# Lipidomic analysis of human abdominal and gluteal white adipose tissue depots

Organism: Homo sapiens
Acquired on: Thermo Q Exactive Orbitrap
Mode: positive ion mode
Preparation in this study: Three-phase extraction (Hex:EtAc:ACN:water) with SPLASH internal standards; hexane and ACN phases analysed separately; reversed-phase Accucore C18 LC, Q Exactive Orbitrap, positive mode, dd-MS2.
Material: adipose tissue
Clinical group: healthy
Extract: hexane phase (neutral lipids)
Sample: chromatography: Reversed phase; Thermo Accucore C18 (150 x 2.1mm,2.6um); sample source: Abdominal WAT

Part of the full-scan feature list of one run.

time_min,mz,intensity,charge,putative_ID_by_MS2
17.38,790.6928,3.3e8,1,TG 46:3; C49H88O6 [M+NH4]+
17.42,712.6463,1.3e8,1,TG 40:0; C43H82O6 [M+NH4]+
17.42,717.6013,1.1e7,1,C43H82O6 [M+Na]+
17.42,864.7656,9.8e6,1,C53H102NO7+
17.42,785.6073,5.3e6,1,
17.42,467.4102,3.1e6,1,C29H55O4+
17.42,764.6043,2.2e6,1,
17.42,519.4416,1.9e6,1,
17.42,733.5753,1.8e6,1,
17.47,816.7085,4.3e8,1,
17.47,764.6775,3.8e8,1,
17.47,769.6323,3.3e7,1,
17.47,800.6776,2.1e6,1,C50H90NO6+
17.47,834.7182,2.0e6,1,
17.51,837.6387,7.5e6,1,
17.51,816.6447,2.3e6,1,
17.51,916.7411,2.2e6,1,
17.55,994.3304,3.2e6,1,
17.60,821.6633,3.5e7,1,
17.60,880.7164,1.9e7,1,
17.60,828.7078,2.6e6,-,TG 49:5; C52H90O6 [M+NH4]+
17.60,904.7959,1.9e6,1,
17.60,885.6698,1.9e6,1,
17.64,854.7242,4.6e6,1,TG 51:6; C54H92O6 [M+NH4]+
17.68,866.7241,2.5e7,1,TG 52:7; C55H92O6 [M+NH4]+
17.73,1128.3172,3.5e7,1,
17.77,842.7239,2.4e8,1,TG 50:5; C53H92O6 [M+NH4]+
17.77,847.6791,2.3e7,1,C53H92O6 [M+Na]+
17.77,863.6539,4.8e6,1,
17.82,840.7088,4.5e7,1,TG 50:6; C53H90O6 [M+NH4]+
17.82,892.7398,3.7e7,1,TG 54:8; C57H94O6 [M+NH4]+
17.86,894.7554,2.2e8,1,
17.86,845.6645,5.0e6,1,
17.86,897.6939,3.6e6,1,
17.86,942.7555,2.5e6,1,C61H100NO6+
17.90,752.6775,3.5e7,1,TG 43:1; C46H86O6 [M+NH4]+
17.90,944.7709,2.3e7,1,TG 58:10; C61H98O6 [M+NH4]+
17.90,899.7103,2.2e7,1,
17.90,915.6843,4.8e6,1,
17.90,757.6329,4.4e6,1,C46H86NaO6+
17.90,886.7490,2.9e6,1,
17.90,949.7261,2.9e6,1,
17.95,804.7090,3.8e7,1,TG 47:3; C50H90O6 [M+NH4]+
17.95,809.6646,5.2e6,1,
17.99,778.6933,4.3e7,1,TG 45:2; C48H88O6 [M+NH4]+
17.99,726.6619,1.8e7,1,TG 41:0; C44H84O6 [M+NH4]+
17.99,918.8122,1.3e7,1,
17.99,783.6486,6.1e6,1,C48H88O6 [M+Na]+
17.99,924.7745,2.9e6,1,
17.99,731.6176,2.4e6,1,
18.03,835.6801,3.0e6,1,C52H92O6 [M+Na]+
18.08,873.6948,2.1e7,1,
18.08,889.6696,4.5e6,1,
18.08,861.6951,1.9e6,1,
18.12,892.7972,2.0e7,1,C55H106NO7+
18.12,897.7635,1.1e7,1,C56H101N2O6+
18.17,918.7554,2.6e7,1,TG 56:9; C59H96O6 [M+NH4]+
18.17,923.7103,2.6e6,1,
18.21,868.7398,1.7e8,1,
18.21,830.7244,2.4e7,1,TG 49:4; C52H92O6 [M+NH4]+
18.21,968.7709,4.9e6,1,
18.25,882.7546,1.3e7,1,TG 53:6; C56H96O6 [M+NH4]+
18.25,925.7252,4.9e6,1,
18.25,866.7799,3.7e6,1,
18.25,880.7396,3.6e6,1,
18.25,862.7494,2.1e6,1,
18.30,797.6637,3.9e7,1,
18.30,813.6381,6.0e6,1,
18.30,932.8292,2.0e6,1,
18.34,856.7398,2.6e7,1,TG 51:5; C54H94O6 [M+NH4]+
18.34,493.4257,3.8e6,1,C31H57O4+
18.38,906.7555,3.3e6,1,TG 55:8; C58H96O6 [M+NH4]+
18.38,836.7342,3.1e6,1,
18.38,917.6805,1.8e6,1,
18.43,818.7246,1.5e9,1,
18.43,766.6935,6.6e8,1,TG 44:1; C47H88O6 [M+NH4]+
18.43,823.6790,4.5e7,1,
18.43,771.6483,2.1e7,1,C47H88O6 [M+Na]+
18.43,839.6529,6.4e6,1,
18.43,521.4575,6.2e6,1,C33H61O4+
18.43,467.4104,3.6e6,1,C29H55O4+
18.43,549.4897,3.1e6,1,
18.43,891.6680,2.9e6,-,
18.43,787.6241,2.8e6,1,
18.43,601.5213,2.6e6,1,
18.43,801.6955,2.4e6,1,
18.47,818.7884,5.1e6,1,
18.47,906.8086,2.4e6,1,
18.47,573.4880,2.2e6,1,
18.47,577.5190,1.8e6,-,
18.56,792.6330,5.9e6,-,
18.56,495.4418,5.0e6,1,
18.56,792.6479,4.0e6,-,
18.56,844.6727,3.8e6,1,
18.56,519.4416,3.7e6,1,
18.56,970.7865,3.4e6,1,C63H104NO6+
18.56,547.4726,3.1e6,1,C35H63O4+
18.56,792.8071,2.3e6,-,
18.60,792.7091,8.6e8,1,TG 46:2; C49H90O6 [M+NH4]+
18.60,844.7398,7.9e8,1,TG 50:4; C53H94O6 [M+NH4]+
18.60,740.6776,2.3e8,1,
18.60,745.6324,7.0e6,1,
18.60,575.5048,2.4e6,1,
18.60,523.4729,2.3e6,1,C33H64O5 [M+H-H2O]+
18.65,944.7702,5.9e6,1,C61H102NO6+
18.69,844.8074,3.7e6,1,
18.69,914.7815,2.2e6,1,
18.73,849.6951,2.4e7,1,C53H94NaO6+
18.73,896.8443,4.8e6,-,
18.73,865.6677,3.9e6,1,
18.73,896.8892,2.1e6,-,
18.78,896.7706,9.8e8,1,TG 54:6; C57H98O6 [M+NH4]+
18.78,901.7254,3.0e7,1,C57H98NaO6+
18.78,917.7016,4.8e6,1,
18.78,969.7183,2.3e6,1,
18.82,894.7553,9.9e7,1,
18.82,946.7863,8.2e7,1,
18.82,899.7134,3.6e6,1,
18.82,951.7390,2.7e6,1,
18.86,888.7664,5.4e6,1,C55H98O7 [M+NH4]+
18.91,870.7558,1.0e9,1,TG 52:5; C55H96O6 [M+NH4]+
18.91,875.7102,3.5e7,1,C55H96O6 [M+Na]+
18.91,908.7708,8.9e6,1,TG 55:7; C58H98O6 [M+NH4]+
18.91,891.6861,5.4e6,1,
18.91,853.7320,1.9e6,-,
18.95,868.7404,7.9e7,1,TG 52:6; C55H94O6 [M+NH4]+
18.95,972.8004,5.6e6,1,TG 60:10; C63H102O6 [M+NH4]+
18.95,873.6940,2.9e6,1,C55H94NaO6+
18.95,943.6990,2.3e6,1,
18.99,920.7708,2.4e8,1,
18.99,925.7252,9.0e6,1,
18.99,941.7048,1.8e6,1,
19.04,832.7404,1.8e8,1,TG 49:3; C52H94O6 [M+NH4]+
19.04,780.7090,1.0e8,1,TG 45:1; C48H90O6 [M+NH4]+
19.04,837.6946,8.5e6,1,
19.04,785.6629,6.0e6,1,C48H90NaO6+
19.08,804.7799,2.4e6,1,
19.08,912.7626,1.9e6,-,
19.12,806.7248,1.4e8,1,TG 47:2; C50H92O6 [M+NH4]+
19.12,884.7708,7.7e7,1,
19.12,811.6808,6.9e6,1,C50H92O6 [M+Na]+
19.12,889.7261,3.7e6,1,
19.17,858.7560,1.8e8,1,TG 51:4; C54H96O6 [M+NH4]+
19.17,754.6932,4.1e7,1,TG 43:0; C46H88O6 [M+NH4]+
19.17,863.7114,9.0e6,1,C54H96O6 [M+Na]+
19.17,953.7552,4.0e6,1,
19.17,759.6499,2.3e6,1,C46H88NaO6+
19.21,948.8017,1.0e8,1,
19.21,927.7415,1.9e7,1,
19.21,934.7866,7.4e6,1,TG 57:8; C60H100O6 [M+NH4]+
19.21,920.8266,4.1e6,1,
19.21,943.7152,3.5e6,-,
19.21,922.6893,3.0e6,-,
19.21,975.8210,2.2e6,1,
19.26,922.7866,4.4e8,1,TG 56:7; C59H100O6 [M+NH4]+
19.26,910.7859,8.9e6,1,TG 55:6; C58H100O6 [M+NH4]+
19.30,851.7106,3.3e7,1,C53H96O6 [M+Na]+
19.30,867.6826,4.4e6,1,
19.30,919.6980,2.8e6,1,
19.34,548.4761,1.9e6,-,
19.39,825.6951,2.6e7,1,C51H94O6 [M+Na]+
19.39,820.8055,6.6e6,1,
19.39,575.5043,5.5e6,-,
19.39,820.6375,3.6e6,-,
19.39,974.8176,3.5e6,-,TG 60:9; C63H104O6 [M+NH4]+
19.39,841.6682,3.3e6,1,
19.39,603.5356,3.0e6,-,
19.43,820.7407,1.5e9,1,TG 48:2; C51H94O6 [M+NH4]+
19.43,878.7285,1.7e7,-,
19.43,521.4576,7.4e6,1,C33H62O5 [M+H-H2O]+
19.43,894.6950,2.0e6,-,
19.52,846.6888,1.0e7,1,
19.52,547.4734,4.5e6,-,C35H63O4+
19.52,846.6474,4.5e6,-,
19.52,601.5193,4.4e6,1,C39H70O5 [M+H-H2O]+
19.56,846.7559,1.8e9,1,TG 50:3; C53H96O6 [M+NH4]+
19.56,898.7862,1.3e9,1,TG 54:5; C57H100O6 [M+NH4]+
19.56,794.7247,6.0e8,1,
19.56,903.7421,1.5e7,1,C57H100O6 [M+Na]+
19.56,799.6785,8.5e6,1,
19.56,549.4885,7.4e6,1,C35H65O4+
19.56,495.4412,3.5e6,1,C31H60O5 [M+H-H2O]+
19.56,577.5210,3.1e6,1,
19.56,573.4886,2.9e6,1,
19.56,881.7597,2.1e6,-,
19.60,898.6941,9.0e6,1,
19.60,846.8234,5.4e6,-,
19.60,829.7285,3.0e6,-,C53H97O6+
19.74,872.6832,1.5e7,1,
19.74,872.8601,1.3e7,1,
19.74,872.7023,9.9e6,1,
19.74,872.8424,9.1e6,1,
19.74,523.4735,5.8e6,1,C33H63O4+
19.74,872.6581,5.1e6,1,
19.74,855.7411,4.2e6,1,
19.74,576.5083,2.6e6,-,
19.74,599.5051,2.5e6,-,
19.74,872.6326,2.4e6,1,
19.78,872.7716,2.1e9,1,
19.78,768.7090,2.0e8,1,
19.78,948.8022,5.2e7,1,
19.78,773.6680,3.1e6,1,
19.87,877.7261,4.1e7,1,
19.87,893.7020,5.0e6,1,
19.87,806.7206,1.9e6,1,TG 47:2; C50H92O6 [M+NH4]+
19.91,922.7864,3.4e8,1,
19.91,910.7874,1.0e7,1,TG 55:6; C58H100O6 [M+NH4]+
19.95,927.7412,8.3e6,1,
19.95,945.7096,1.9e6,-,
20.00,834.7563,3.9e8,1,TG 49:2; C52H96O6 [M+NH4]+
20.00,886.7864,2.4e8,1,TG 53:4; C56H100O6 [M+NH4]+
20.00,839.7106,1.0e7,1,
20.00,891.7408,5.6e6,1,
20.04,780.7072,2.0e6,1,TG 45:1; C48H90O6 [M+NH4]+
20.08,896.7708,1.0e8,1,TG 54:6; C57H98O6 [M+NH4]+
20.08,901.7279,3.0e6,1,
20.08,563.5038,2.0e6,1,
20.13,860.7716,7.2e8,1,TG 51:3; C54H98O6 [M+NH4]+
20.13,808.7404,3.1e8,1,
20.13,950.8172,1.4e8,1,TG 58:7; C61H104O6 [M+NH4]+
20.13,865.7262,2.1e7,1,C54H98O6 [M+Na]+
20.13,936.8023,8.0e6,1,TG 57:7; C60H102O6 [M+NH4]+
20.13,955.7726,4.2e6,1,C61H104O6 [M+Na]+
20.13,881.7003,2.3e6,1,
20.17,912.8020,3.1e7,1,TG 55:5; C58H102O6 [M+NH4]+
20.17,813.6952,9.4e6,1,
20.17,976.8323,8.1e6,1,TG 60:8; C63H106O6 [M+NH4]+
20.17,924.8982,4.7e6,1,
20.17,924.8791,3.8e6,-,
20.17,860.8400,2.4e6,1,
20.21,924.8021,7.1e8,1,TG 56:6; C59H102O6 [M+NH4]+
20.21,929.7565,2.2e7,1,C59H102NaO6+
20.21,880.7770,3.4e6,1,
20.21,945.7323,2.8e6,1,
20.26,391.2849,1.9e6,-,
20.30,782.7245,4.1e7,1,TG 45:0; C48H92O6 [M+NH4]+
20.30,879.7419,3.3e7,1,
20.30,895.7164,3.1e6,1,
20.30,854.7645,2.8e6,1,
20.35,575.5046,1.1e7,-,C37H67O4+
20.35,875.8611,4.2e6,-,
20.35,857.7612,3.0e6,-,
20.39,603.5360,5.2e6,1,
20.43,905.7562,1.7e7,1,
20.43,921.7260,1.9e6,1,
20.48,900.8023,2.1e9,1,
20.48,853.7275,1.2e7,1,C53H98O6 [M+Na]+
20.48,848.8566,9.1e6,-,
20.48,848.8808,3.5e6,-,
20.48,849.8429,3.5e6,-,
20.52,848.7720,1.6e9,1,TG 50:2; C53H98O6 [M+NH4]+
20.52,549.4888,8.4e6,1,C35H65O4+
20.65,874.8763,1.4e7,1,
20.65,874.8578,9.9e6,-,
20.65,875.9044,3.3e6,-,
20.70,874.7872,2.7e9,1,
20.70,577.5202,7.6e6,1,
20.70,601.5202,6.3e6,1,C39H69O4+
20.70,822.8599,1.9e6,-,
20.74,822.7562,9.4e8,1,TG 48:1; C51H96O6 [M+NH4]+
20.74,879.7414,2.0e7,1,C55H100O6 [M+Na]+
20.74,827.7107,8.3e6,1,C51H96O6 [M+Na]+
20.74,874.6730,7.3e6,-,
20.74,857.7614,2.9e6,-,
20.74,875.6242,2.0e6,-,
20.78,822.8213,3.0e6,-,
20.83,576.5075,4.1e6,-,
20.87,848.7719,1.5e9,1,TG 50:2; C53H98O6 [M+NH4]+
20.87,551.5048,6.7e6,1,C35H67O4+
20.87,849.6899,6.0e6,1,
20.87,856.7757,2.5e6,-,
20.91,796.7405,5.2e8,1,TG 46:0; C49H94O6 [M+NH4]+
20.91,952.8329,5.4e7,-,TG 58:6; C61H106O6 [M+NH4]+
20.91,853.7270,1.9e7,1,
20.91,523.4731,9.6e6,1,C33H64O5 [M+H-H2O]+
20.91,912.8011,7.4e6,1,TG 55:5; C58H102O6 [M+NH4]+
20.91,938.8162,2.9e6,1,TG 57:6; C60H104O6 [M+NH4]+
20.91,901.8989,2.2e6,-,
20.96,886.7863,8.7e6,1,TG 53:4; C56H100O6 [M+NH4]+
20.96,905.7571,8.2e6,1,
20.96,801.6953,7.9e6,1,C49H94NaO6+
21.00,950.8177,4.0e7,1,
21.00,834.7547,5.8e6,1,TG 49:2; C52H96O6 [M+NH4]+
21.04,926.8179,2.9e8,1,TG 56:5; C59H104O6 [M+NH4]+
21.04,914.8174,6.3e7,1,TG 55:4; C58H104O6 [M+NH4]+
21.04,862.8562,4.2e6,-,
21.04,906.7939,2.3e6,1,
21.09,862.7874,1.0e9,1,TG 51:2; C54H100O6 [M+NH4]+
21.09,867.7421,2.3e7,1,
21.09,978.8487,8.8e6,1,TG 60:7; C63H108O6 [M+NH4]+
21.09,931.7733,5.5e6,1,C59H104O6 [M+Na]+
21.09,563.5046,4.5e6,1,C36H68O5 [M+H-H2O]+
21.09,832.7771,3.3e6,1,C53H98O5 [M+NH4]+
21.09,883.7158,2.5e6,1,C54H100KO6+
21.13,810.7561,8.1e7,1,
21.13,860.7716,1.7e7,1,TG 51:3; C54H98O6 [M+NH4]+
21.13,780.7455,4.1e6,1,C49H94O5 [M+NH4]+
21.13,934.8221,2.0e6,1,C61H108NO5+
21.13,815.7116,1.8e6,1,
21.17,888.8026,4.9e8,1,TG 53:3; C56H102O6 [M+NH4]+
21.17,924.8018,4.0e7,1,TG 56:6; C59H102O6 [M+NH4]+
21.17,953.8368,3.7e7,1,
21.17,893.7574,1.3e7,1,
21.17,808.7391,5.3e6,1,
21.17,806.7615,3.7e6,1,C51H96O5 [M+NH4]+
21.17,917.8312,3.2e6,-,
21.17,820.7407,1.9e6,-,TG 48:2; C51H94O6 [M+NH4]+
21.22,836.7719,7.2e8,1,TG 49:1; C52H98O6 [M+NH4]+
21.22,841.7271,2.2e7,1,C52H98O6 [M+Na]+
21.22,940.8334,8.9e6,1,TG 57:5; C60H106O6 [M+NH4]+
21.22,908.8081,6.1e6,1,C59H106NO5+
21.22,537.4889,3.5e6,-,C34H65O4+
21.22,858.7940,1.9e6,1,
21.31,907.7726,4.0e7,1,C57H104NaO6+
21.31,923.7503,3.7e6,1,C57H104KO6+
21.35,902.8193,3.2e9,1,TG 54:3; C57H104O6 [M+NH4]+
21.39,928.8323,1.4e8,1,TG 56:4; C59H106O6 [M+NH4]+
21.39,902.9125,2.0e7,1,
21.39,603.5358,1.9e7,1,C39H71O4+
21.39,902.9654,4.1e6,1,
21.39,882.7932,3.0e6,1,
21.39,885.7969,3.0e6,-,TG 54:3; C57H104O6 [M+H]+
21.44,902.8935,1.5e7,1,
21.52,876.7340,1.4e7,1,
21.52,877.6657,2.6e6,-,
21.57,876.7143,1.6e7,1,
21.57,859.7765,3.3e6,1,
21.57,877.6423,2.0e6,-,
21.61,876.8038,2.7e9,1,TG 52:2; C55H102O6 [M+NH4]+
21.66,876.6890,6.1e6,1,
21.66,897.7300,2.2e6,1,
21.74,952.8338,2.7e6,-,TG 58:6; C61H106O6 [M+NH4]+
21.74,833.7593,2.5e6,1,
21.74,601.5201,1.9e6,1,
21.79,577.5202,2.1e7,1,C37H69O4+
21.79,850.8553,8.0e6,1,
21.79,850.8978,4.3e6,1,
21.83,850.7879,2.0e9,1,
21.83,858.7916,3.4e6,-,
21.87,855.7423,2.0e7,1,
21.87,888.8015,7.5e6,-,TG 53:3; C56H102O6 [M+NH4]+
21.87,549.4887,1.9e6,1,
21.87,871.7163,1.8e6,1,
21.92,928.8332,7.3e7,1,TG 56:4; C59H106O6 [M+NH4]+
21.92,575.5043,3.6e6,1,C37H67O4+
21.92,806.7606,2.7e6,1,C51H96O5 [M+NH4]+
21.96,881.7574,2.0e7,1,C55H102O6 [M+Na]+
21.96,832.7768,6.8e6,1,C53H102NO5+
21.96,884.8066,5.9e6,1,
22.05,824.7721,7.9e8,1,
22.05,551.5046,1.5e7,1,C35H67O4+
22.05,523.4734,2.6e6,1,C33H64O5 [M+H-H2O]+
22.05,825.7103,2.3e6,-,
22.09,862.7865,4.1e7,1,
22.09,829.7269,1.9e7,1,
22.09,834.7923,1.2e7,1,C53H100O5 [M+NH4]+
22.09,942.8482,5.1e6,1,TG 57:4; C60H108O6 [M+NH4]+
22.09,824.8543,3.7e6,1,
22.09,914.8174,3.6e6,1,TG 55:4; C58H104O6 [M+NH4]+
22.09,780.7450,1.8e6,1,C49H98NO5+
22.13,890.8180,6.7e8,1,TG 53:2; C56H104O6 [M+NH4]+
22.13,954.8490,4.4e7,1,TG 58:5; C61H108O6 [M+NH4]+
22.13,860.8082,1.4e7,1,
22.13,910.8230,3.4e6,1,
22.13,591.5360,3.3e6,1,C38H71O4+
22.18,895.7729,2.0e7,1,C56H104O6 [M+Na]+
22.18,874.7864,9.9e6,1,
22.18,890.9097,3.9e6,1,
22.18,822.7553,2.7e6,1,TG 48:1; C51H96O6 [M+NH4]+
22.18,890.8908,2.6e6,-,
22.18,911.7495,2.0e6,1,C56H104KO6+
22.18,859.7973,2.0e6,-,
22.18,563.5408,1.9e6,1,
22.22,838.7873,1.1e8,1,TG 49:0; C52H100O6 [M+NH4]+
22.22,916.8333,9.0e7,1,TG 55:3; C58H106O6 [M+NH4]+
22.22,808.7769,1.9e7,1,C51H98O5 [M+NH4]+
22.22,952.8329,6.2e6,1,
22.22,980.8637,6.0e6,1,TG 60:6; C63H110O6 [M+NH4]+
22.22,848.7717,5.0e6,1,TG 50:2; C53H98O6 [M+NH4]+
22.22,889.8056,4.9e6,-,
22.22,843.7435,4.0e6,1,
22.22,921.7882,3.1e6,1,
22.22,846.7925,1.9e6,1,C54H104NO5+
22.26,836.7701,1.3e7,1,TG 49:1; C52H98O6 [M+NH4]+
22.26,391.2850,2.5e6,-,
22.26,565.5207,1.8e6,1,C36H69O4+
22.31,864.8031,5.0e8,1,TG 51:1; C54H102O6 [M+NH4]+
22.31,869.7580,1.6e7,1,C54H102O6 [M+Na]+
22.35,930.8495,1.1e9,1,
22.35,1003.7942,2.5e6,1,
22.40,956.8640,9.2e7,1,TG 58:4; C61H110O6 [M+NH4]+
22.40,935.8036,3.5e7,1,
22.40,930.9475,8.2e6,1,
22.40,930.9265,4.3e6,-,
22.40,951.7773,3.7e6,1,
22.44,982.8783,7.4e6,1,TG 60:5; C63H112O6 [M+NH4]+
22.44,782.7603,6.8e6,1,C49H96O5 [M+NH4]+
22.44,961.8221,3.1e6,1,C61H110NaO6+
22.44,911.8289,3.1e6,-,
22.44,937.8442,2.5e6,-,
